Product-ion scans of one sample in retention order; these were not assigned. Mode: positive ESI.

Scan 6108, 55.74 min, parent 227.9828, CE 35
94.889 20
109.024 31
116.940 14
127.100 13
163.198 18
167.124 15
168.032 13
181.235 22
186.874 999
191.216 72
209.220 88
210.203 70
211.128 24
215.919 64

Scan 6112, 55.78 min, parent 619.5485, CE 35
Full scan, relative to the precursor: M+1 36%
287.266 391
369.136 287
385.263 340
465.553 287
515.508 625
556.577 999
573.242 546
575.995 262
577.848 366
581.281 236
589.352 696
591.475 340
596.570 713
602.049 287

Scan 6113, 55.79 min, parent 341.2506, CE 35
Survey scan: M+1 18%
108.988 11
115.014 10
137.158 26
148.124 14
156.992 10
224.851 14
251.288 11
263.878 17
296.770 60
302.099 63
307.338 39
324.690 444
325.368 999
334.399 40

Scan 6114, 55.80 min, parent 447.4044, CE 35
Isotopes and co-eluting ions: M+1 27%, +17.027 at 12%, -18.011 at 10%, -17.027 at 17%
255.161 776
313.295 503
384.417 442
400.940 203
416.340 114
419.669 280
429.468 999
430.143 220
437.910 554

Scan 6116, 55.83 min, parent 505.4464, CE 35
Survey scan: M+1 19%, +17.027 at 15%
233.011 263
255.310 341
310.247 238
311.184 263
313.383 802
323.329 315
379.195 497
419.434 344
427.736 289
429.956 593
442.491 602
487.049 314
487.973 999
488.581 656

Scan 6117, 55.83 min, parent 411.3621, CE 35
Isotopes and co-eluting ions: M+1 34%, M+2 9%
147.130 87
157.124 148
163.122 90
175.071 62
225.251 140
229.256 123
239.167 87
253.227 56
287.316 75
365.428 56
383.158 174
393.373 999
398.916 65
399.919 109

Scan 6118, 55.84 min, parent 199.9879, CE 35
81.014 16
83.941 16
96.027 26
98.025 15
155.855 12
156.989 20
158.903 999
170.982 13
172.196 20
182.018 60

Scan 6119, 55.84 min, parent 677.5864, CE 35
267.285 137
292.033 241
369.311 231
434.954 177
503.392 151
623.447 137
624.147 255
633.381 136
641.325 190
650.363 999
659.163 989

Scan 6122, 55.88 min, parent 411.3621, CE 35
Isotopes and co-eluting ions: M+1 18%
123.140 109
135.037 212
157.016 83
183.232 96
197.032 77
213.019 134
239.217 71
267.215 256
271.195 77
308.367 83
341.966 88
370.216 752
370.860 78
393.450 999

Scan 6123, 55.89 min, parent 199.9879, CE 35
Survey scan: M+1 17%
67.012 10
69.040 28
80.018 10
82.894 20
86.020 14
98.014 22
108.059 14
121.954 33
154.969 24
158.880 999
171.123 11
181.167 39
182.006 41
190.956 40

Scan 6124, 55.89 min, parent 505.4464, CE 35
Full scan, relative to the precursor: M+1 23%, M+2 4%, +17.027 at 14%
255.002 999
311.054 161
313.044 158
317.824 332
327.336 176
370.951 175
383.091 265
389.103 228
460.319 280
462.352 159
470.223 413
487.550 893
488.388 453
496.137 276

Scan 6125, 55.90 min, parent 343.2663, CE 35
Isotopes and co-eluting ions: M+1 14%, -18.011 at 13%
173.209 20
229.130 14
269.189 14
297.193 22
301.971 78
307.378 53
311.021 10
319.938 12
325.368 999
326.318 14
334.161 12

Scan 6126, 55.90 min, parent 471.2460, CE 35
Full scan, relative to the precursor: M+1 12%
217.989 460
219.832 113
284.183 93
297.118 88
309.232 83
317.292 77
353.359 116
355.108 71
384.361 76
422.711 94
429.854 999
448.127 112
453.435 374
457.144 78

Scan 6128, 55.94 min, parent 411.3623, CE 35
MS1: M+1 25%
173.223 72
175.184 134
187.202 83
203.098 73
217.192 55
285.295 81
309.342 90
365.288 52
369.916 93
381.936 79
383.209 134
387.928 52
393.338 999
394.386 136

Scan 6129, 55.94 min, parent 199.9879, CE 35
68.972 18
95.933 11
97.043 22
108.046 15
112.886 18
139.947 10
156.926 14
158.929 999
171.136 10
172.114 24
181.136 12
182.096 66

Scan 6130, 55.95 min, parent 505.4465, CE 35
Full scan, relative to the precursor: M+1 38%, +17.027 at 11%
175.097 117
255.162 575
301.187 354
312.911 949
371.057 103
390.313 117
430.435 91
463.953 282
478.279 154
481.128 128
487.259 999
488.480 384

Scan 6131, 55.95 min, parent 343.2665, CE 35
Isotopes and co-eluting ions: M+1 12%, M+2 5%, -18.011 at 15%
108.894 11
175.103 12
193.187 13
228.782 14
240.167 14
247.226 11
287.244 17
296.337 31
301.967 101
307.355 57
319.785 24
325.301 999

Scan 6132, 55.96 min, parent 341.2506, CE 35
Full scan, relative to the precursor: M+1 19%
121.082 21
123.023 29
147.070 27
160.948 22
191.073 20
211.215 19
247.228 101
265.189 19
283.120 30
295.025 23
299.941 86
305.210 77
323.316 999
326.206 16

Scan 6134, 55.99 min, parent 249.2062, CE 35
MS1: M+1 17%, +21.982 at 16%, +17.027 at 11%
100.951 90
114.869 285
116.992 96
172.999 999
174.985 122
189.012 41
191.163 35
193.117 62
203.200 30
207.162 36
207.944 25
213.158 24
228.144 33
231.130 139

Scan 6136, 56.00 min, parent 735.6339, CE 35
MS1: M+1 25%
508.155 345
563.547 461
644.737 379
690.256 668
695.529 337
713.382 625
715.117 792
717.058 633
717.667 501
718.530 999

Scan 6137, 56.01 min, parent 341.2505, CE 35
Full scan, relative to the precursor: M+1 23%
120.961 46
174.968 61
235.078 35
247.268 54
267.193 31
271.287 22
283.174 70
295.352 33
297.191 29
298.911 36
299.990 76
319.718 23
322.669 129
323.280 999

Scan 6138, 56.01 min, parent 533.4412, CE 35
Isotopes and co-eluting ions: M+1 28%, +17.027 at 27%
263.297 182
264.857 234
314.166 363
325.288 245
341.272 249
357.064 203
378.161 218
429.440 172
477.505 172
490.531 234
491.445 234
502.010 172
515.370 999
516.245 249

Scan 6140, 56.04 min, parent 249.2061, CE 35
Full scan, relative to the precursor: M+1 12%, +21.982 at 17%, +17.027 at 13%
100.979 81
114.879 311
116.896 80
133.130 15
135.180 41
151.089 15
173.040 999
174.954 36
189.115 27
193.073 41
202.946 27
207.931 35
221.160 23
231.088 213

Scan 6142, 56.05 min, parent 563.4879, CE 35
196.989 251
213.252 207
233.185 167
313.077 761
324.800 458
429.430 182
465.053 236
505.536 181
522.439 209
524.896 177
527.072 361
545.279 999
546.082 329
554.272 181

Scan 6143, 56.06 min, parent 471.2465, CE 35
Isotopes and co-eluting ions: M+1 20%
217.954 656
384.221 105
413.491 304
425.427 222
429.407 164
430.206 999
444.931 106
448.290 164
453.386 486
467.221 207

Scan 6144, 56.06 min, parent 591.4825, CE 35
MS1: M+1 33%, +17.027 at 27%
261.205 724
357.273 504
369.284 724
378.398 780
417.227 670
462.299 503
494.775 563
499.973 451
540.978 612
545.700 724
552.464 999
567.778 948
573.399 558

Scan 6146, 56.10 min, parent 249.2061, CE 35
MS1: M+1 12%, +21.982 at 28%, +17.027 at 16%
101.065 28
114.888 378
117.031 103
173.018 999
174.997 115
189.217 26
203.001 16
207.079 27
208.233 19
221.091 23
226.969 14
231.100 119
237.757 23
241.023 26

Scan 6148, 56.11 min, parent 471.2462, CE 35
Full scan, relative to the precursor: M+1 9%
194.094 67
217.998 457
233.252 61
286.167 90
335.285 67
411.307 61
425.209 156
429.054 97
430.083 999
443.889 61
447.246 67
448.444 95
453.525 161
454.165 111

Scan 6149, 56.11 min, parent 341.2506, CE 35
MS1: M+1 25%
109.884 27
146.940 35
149.053 25
217.016 29
231.230 24
283.307 64
285.111 25
295.120 34
300.131 57
305.134 32
312.355 123
313.675 65
322.162 59
323.372 999

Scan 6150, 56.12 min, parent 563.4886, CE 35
213.118 174
296.221 300
311.174 237
313.041 999
341.152 189
357.676 143
389.227 159
464.321 159
503.467 294
522.276 599
526.918 190
527.583 161
545.368 906
546.402 805

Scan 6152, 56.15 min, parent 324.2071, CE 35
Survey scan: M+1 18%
212.118 31
268.259 999
306.261 10

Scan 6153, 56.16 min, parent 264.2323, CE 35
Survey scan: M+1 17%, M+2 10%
219.237 999
246.197 17

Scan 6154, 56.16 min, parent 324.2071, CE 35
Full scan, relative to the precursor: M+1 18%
212.143 39
213.138 13
268.173 999
269.131 490
283.878 20
307.282 64

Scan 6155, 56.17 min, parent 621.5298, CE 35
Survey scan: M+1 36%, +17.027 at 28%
277.126 178
370.942 759
386.972 236
505.157 525
506.572 178
559.280 179
575.329 237
577.882 334
598.189 272
603.456 999
612.317 614

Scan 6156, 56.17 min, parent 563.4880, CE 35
197.226 409
238.968 361
251.156 433
312.215 378
313.153 738
324.375 999
370.832 434
388.427 290
402.453 552
447.170 780
534.979 535
537.131 360
545.467 473
553.910 480

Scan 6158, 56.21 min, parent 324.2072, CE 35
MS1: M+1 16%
212.076 33
268.230 999

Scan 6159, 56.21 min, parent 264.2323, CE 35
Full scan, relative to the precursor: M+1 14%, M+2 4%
219.167 999

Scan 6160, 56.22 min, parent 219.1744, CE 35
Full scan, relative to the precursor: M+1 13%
120.989 11
133.105 10
161.123 19
175.048 17
203.085 999

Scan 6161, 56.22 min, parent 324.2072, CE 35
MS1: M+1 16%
212.093 30
213.163 15
268.143 999
269.172 552
279.251 13
283.956 10
307.134 72

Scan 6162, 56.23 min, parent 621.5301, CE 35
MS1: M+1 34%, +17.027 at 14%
313.189 999
368.078 229
429.109 153
447.281 166
470.494 191
513.069 128
568.576 103
580.745 128
593.833 241
598.371 115
603.244 763
603.933 190
609.231 131
619.594 494

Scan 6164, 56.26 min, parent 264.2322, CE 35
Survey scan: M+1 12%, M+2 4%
219.125 999
246.178 11

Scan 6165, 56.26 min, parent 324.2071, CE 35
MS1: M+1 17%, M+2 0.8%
212.163 32
268.168 999
305.969 11

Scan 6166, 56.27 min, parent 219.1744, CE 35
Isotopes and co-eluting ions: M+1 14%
121.023 10
161.073 22
175.152 17
203.109 999

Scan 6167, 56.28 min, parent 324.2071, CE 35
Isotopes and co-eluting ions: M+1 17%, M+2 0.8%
212.056 38
268.124 999
269.171 542
289.167 11
307.153 69

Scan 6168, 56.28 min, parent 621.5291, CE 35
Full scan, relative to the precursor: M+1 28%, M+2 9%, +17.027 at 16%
255.292 538
301.269 144
313.125 999
371.033 220
447.286 144
525.456 271
547.536 130
554.598 100
563.334 319
563.955 227
584.457 176
593.375 151
603.329 637
604.438 334

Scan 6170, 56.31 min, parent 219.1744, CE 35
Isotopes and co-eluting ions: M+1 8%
161.131 22
175.224 17
203.085 999

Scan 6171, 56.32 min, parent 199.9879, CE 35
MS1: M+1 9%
68.986 17
84.049 16
94.108 13
94.912 29
96.117 20
96.996 15
107.849 19
111.011 18
155.987 24
158.863 999
171.998 14
176.893 18
181.093 28
182.069 70

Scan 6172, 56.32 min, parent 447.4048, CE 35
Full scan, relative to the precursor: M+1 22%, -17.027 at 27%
177.146 68
303.173 105
308.861 76
312.999 404
331.287 231
369.135 83
401.481 215
404.326 138
419.257 83
428.262 134
429.397 999
430.265 83
431.215 148
437.836 181

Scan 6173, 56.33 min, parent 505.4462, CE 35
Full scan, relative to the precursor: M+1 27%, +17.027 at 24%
255.220 378
312.223 121
313.011 999
329.182 544
371.214 362
388.763 183
396.361 122
414.197 167
446.391 129
460.652 227
469.907 361
477.856 198
487.322 662
491.866 223

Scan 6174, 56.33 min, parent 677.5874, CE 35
311.195 999
369.217 926
381.774 635
386.451 452
406.279 304
563.119 453
591.748 342
613.415 491
662.842 305

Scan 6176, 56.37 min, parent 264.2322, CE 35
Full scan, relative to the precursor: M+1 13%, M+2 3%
167.077 13
219.121 178
220.126 999
223.905 14
244.102 15
247.184 94

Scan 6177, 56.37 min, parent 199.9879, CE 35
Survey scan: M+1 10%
66.932 16
82.958 48
95.993 18
98.137 26
109.010 19
110.942 15
112.059 13
157.003 18
158.910 999
178.875 26
181.204 25
182.130 22
189.993 12
191.083 16

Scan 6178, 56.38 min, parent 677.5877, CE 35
369.300 602
384.696 235
469.146 408
515.451 321
529.308 293
612.426 322
617.583 265
635.227 553
659.575 891
660.369 490
668.465 999

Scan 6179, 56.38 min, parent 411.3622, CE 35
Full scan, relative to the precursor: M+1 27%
145.067 83
157.141 116
161.181 90
177.123 71
189.159 106
198.975 68
201.181 65
227.075 64
333.338 65
351.094 101
370.307 79
390.050 79
393.443 999
394.283 72

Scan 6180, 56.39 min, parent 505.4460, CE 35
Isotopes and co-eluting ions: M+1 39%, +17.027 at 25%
254.958 557
297.283 187
313.139 999
370.275 261
403.131 205
459.351 243
459.960 408
483.017 206
485.323 392
487.025 757
488.213 465
495.308 300

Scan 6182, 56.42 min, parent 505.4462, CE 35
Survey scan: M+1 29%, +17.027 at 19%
196.771 147
237.091 318
282.338 162
309.294 190
310.328 176
313.211 569
316.759 163
436.766 177
447.467 418
460.374 661
485.749 162
487.373 999
488.156 232
502.914 302

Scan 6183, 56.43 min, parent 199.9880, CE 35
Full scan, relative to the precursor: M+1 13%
79.918 12
82.083 11
83.051 26
93.881 16
96.035 11
97.025 17
97.935 14
99.931 11
108.010 23
136.178 13
154.061 23
158.881 999
163.154 14
182.061 40

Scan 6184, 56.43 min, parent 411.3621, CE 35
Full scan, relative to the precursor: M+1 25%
133.035 68
157.021 177
174.890 93
189.025 92
217.030 56
253.216 110
275.270 63
295.268 164
323.256 110
365.215 49
370.439 202
375.299 89
393.328 999
404.867 142

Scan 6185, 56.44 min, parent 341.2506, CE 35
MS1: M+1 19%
184.922 13
214.867 10
261.225 15
269.334 13
290.854 12
297.344 18
302.014 107
307.124 69
308.166 15
319.813 13
325.290 999
326.092 16
331.188 16
333.848 12

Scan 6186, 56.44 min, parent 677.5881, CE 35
426.241 347
587.478 242
600.355 400
619.433 320
650.878 266
659.157 999
660.081 905
663.728 602

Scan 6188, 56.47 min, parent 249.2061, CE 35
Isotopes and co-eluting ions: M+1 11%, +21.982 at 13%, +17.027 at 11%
100.867 40
114.908 302
117.028 134
133.068 31
163.063 16
172.910 999
175.057 62
179.070 27
191.170 59
202.960 75
207.096 30
208.039 52
231.145 205
237.060 14

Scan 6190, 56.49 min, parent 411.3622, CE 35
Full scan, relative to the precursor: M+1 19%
157.043 109
158.952 70
168.948 56
187.117 70
207.107 63
229.194 91
253.116 125
366.100 53
367.274 80
369.742 106
370.447 191
383.159 56
393.234 999
394.211 92

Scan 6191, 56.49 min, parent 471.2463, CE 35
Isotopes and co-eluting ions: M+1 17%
218.101 546
232.827 75
278.867 55
297.177 196
317.259 87
321.378 81
328.190 122
355.329 88
411.689 88
425.182 107
427.967 55
430.131 999
444.736 109
452.947 600

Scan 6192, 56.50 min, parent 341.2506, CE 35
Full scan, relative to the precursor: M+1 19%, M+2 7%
107.008 26
149.076 25
161.075 15
177.042 35
211.188 20
271.003 19
283.327 56
295.204 45
299.896 76
305.323 48
319.837 22
320.696 23
323.332 999
326.238 24

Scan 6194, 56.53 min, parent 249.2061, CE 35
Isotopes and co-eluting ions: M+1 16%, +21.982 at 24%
95.124 12
100.889 30
114.991 274
116.990 60
154.056 14
173.022 999
174.895 65
189.234 12
193.129 35
207.136 32
207.925 36
231.086 121
232.118 12
249.209 15

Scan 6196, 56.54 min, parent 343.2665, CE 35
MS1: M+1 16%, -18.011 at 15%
108.948 10
111.111 12
120.927 11
175.199 12
283.297 14
289.128 20
301.940 53
307.355 21
308.295 11
325.233 999
331.108 16

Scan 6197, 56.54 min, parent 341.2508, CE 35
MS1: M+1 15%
121.003 51
149.115 16
239.261 18
247.162 45
281.296 24
283.018 45
295.188 28
298.262 55
299.241 16
299.997 59
313.344 82
320.922 16
322.694 135
323.367 999

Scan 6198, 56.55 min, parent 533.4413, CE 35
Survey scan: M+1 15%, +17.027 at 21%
162.098 739
214.877 340
258.142 268
302.142 292
338.010 242
371.262 320
381.443 999
421.347 245
461.810 442
487.021 513
492.104 407
498.213 436
515.522 624
520.345 269

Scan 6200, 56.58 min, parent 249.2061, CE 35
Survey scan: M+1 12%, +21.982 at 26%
100.989 43
114.931 374
117.008 166
117.913 24
120.996 20
172.922 999
174.994 121
179.181 29
189.156 60
191.113 55
193.113 35
202.994 51
207.864 34
231.174 201

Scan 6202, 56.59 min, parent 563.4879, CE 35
312.869 759
328.956 122
370.722 99
472.466 122
504.213 158
509.267 256
513.226 251
517.293 134
521.866 262
535.327 304
545.580 999

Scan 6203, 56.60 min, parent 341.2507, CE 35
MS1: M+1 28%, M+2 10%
121.065 44
123.053 18
169.025 19
201.234 20
217.047 19
245.304 37
283.219 83
285.099 21
299.311 28
299.973 57
322.203 34
323.385 999
324.286 16
331.973 38

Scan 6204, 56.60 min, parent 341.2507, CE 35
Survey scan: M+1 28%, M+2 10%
123.084 14
165.120 11
169.086 12
264.213 11
279.221 10
301.296 16
302.072 51
307.010 26
325.314 999
326.099 17
334.160 16

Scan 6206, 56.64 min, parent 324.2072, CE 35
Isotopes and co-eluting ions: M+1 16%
212.153 35
268.119 999

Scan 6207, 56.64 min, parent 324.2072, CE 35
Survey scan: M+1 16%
212.147 36
213.106 14
268.161 999
269.181 464
306.144 11
307.202 65

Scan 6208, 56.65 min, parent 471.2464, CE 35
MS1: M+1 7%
176.932 94
187.222 94
189.145 88
217.971 318
314.188 114
397.266 88
400.347 88
425.488 94
430.054 999
430.779 107
445.964 146
452.477 273
453.226 514
456.665 231

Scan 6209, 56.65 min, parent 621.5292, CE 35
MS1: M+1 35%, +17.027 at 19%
250.991 282
370.804 999
490.388 227
530.739 438
597.345 716
598.198 460
599.743 492
612.618 739

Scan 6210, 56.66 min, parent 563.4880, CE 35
232.785 419
254.967 735
313.246 621
436.057 254
487.433 308
505.535 485
514.136 478
518.922 277
523.139 461
525.032 225
531.167 294
537.062 375
545.605 999
546.280 291

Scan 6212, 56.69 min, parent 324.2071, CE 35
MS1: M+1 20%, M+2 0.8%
212.116 33
268.147 999

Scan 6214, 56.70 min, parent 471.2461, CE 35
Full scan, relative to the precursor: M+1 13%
273.149 114
289.300 82
297.207 88
312.301 124
321.200 82
330.750 82
359.225 76
365.056 112
415.186 82
430.139 999
435.420 95
447.816 206
452.419 107
453.377 133

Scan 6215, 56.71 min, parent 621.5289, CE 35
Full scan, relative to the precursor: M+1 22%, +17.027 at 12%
323.804 277
328.746 519
481.382 367
524.133 306
531.623 427
575.137 418
589.126 306
603.031 999

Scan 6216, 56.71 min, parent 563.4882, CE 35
255.231 262
311.004 127
313.048 999
325.289 107
377.343 117
429.455 117
453.891 107
465.128 78
471.370 162
493.294 126
517.084 282
527.717 278
545.278 829
550.039 107

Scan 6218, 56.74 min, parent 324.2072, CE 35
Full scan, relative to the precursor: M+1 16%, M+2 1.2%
212.107 37
268.157 999

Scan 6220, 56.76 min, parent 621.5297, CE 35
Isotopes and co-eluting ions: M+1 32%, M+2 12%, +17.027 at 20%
217.036 446
254.089 484
283.082 410
371.257 514
478.082 483
488.550 335
505.361 410
517.533 483
579.028 767
600.899 492
605.447 510
606.845 999

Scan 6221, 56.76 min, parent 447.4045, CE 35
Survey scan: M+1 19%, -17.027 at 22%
254.814 254
313.279 380
329.209 88
331.189 193
361.258 71
375.352 114
379.930 97
385.884 105
401.313 419
410.490 106
411.483 376
422.443 95
429.274 999
431.471 97

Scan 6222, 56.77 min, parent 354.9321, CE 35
147.109 11
266.845 36
291.168 12
296.205 21
300.275 17
308.683 16
309.320 12
313.874 785
326.376 999
331.150 77
331.864 135
336.287 350
337.232 352
339.899 11

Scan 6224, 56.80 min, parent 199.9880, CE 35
68.888 12
82.012 11
83.004 11
84.014 22
96.921 26
97.891 12
113.840 13
122.095 60
157.087 23
158.878 999
163.995 12
169.121 12
171.125 29
182.045 55

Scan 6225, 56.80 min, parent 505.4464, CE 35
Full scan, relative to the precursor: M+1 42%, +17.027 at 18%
175.194 127
233.187 94
254.798 483
310.352 159
425.068 272
442.437 142
449.319 94
461.927 145
476.194 142
487.232 999
488.282 370
491.764 128
496.113 205
503.259 77

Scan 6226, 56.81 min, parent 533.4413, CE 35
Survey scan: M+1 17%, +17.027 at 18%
224.844 228
341.248 229
386.265 341
471.686 296
486.906 228
489.974 313
495.386 401
505.308 318
510.054 253
514.459 596
515.349 999
516.246 611
516.857 204
524.532 273

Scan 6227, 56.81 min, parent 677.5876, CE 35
253.096 405
311.152 571
368.910 999
395.672 195
559.187 241
650.392 245
659.090 429
666.093 359

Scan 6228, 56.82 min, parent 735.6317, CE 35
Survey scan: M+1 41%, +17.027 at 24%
310.782 287
397.081 253
608.295 319
647.160 187
648.492 139
649.218 270
652.950 999
689.034 203
692.538 153
717.663 186

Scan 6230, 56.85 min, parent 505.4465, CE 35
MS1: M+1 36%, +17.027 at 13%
194.961 152
237.292 203
270.987 152
310.671 220
313.147 785
388.338 139
445.234 267
457.834 264
469.240 425
470.058 180
475.297 262
487.142 999
488.320 554
496.949 166

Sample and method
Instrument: LTQ-FT (Thermo Fisher Scientific)
Run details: blank or medium control
Dataset: LC-MS analysis of parsley
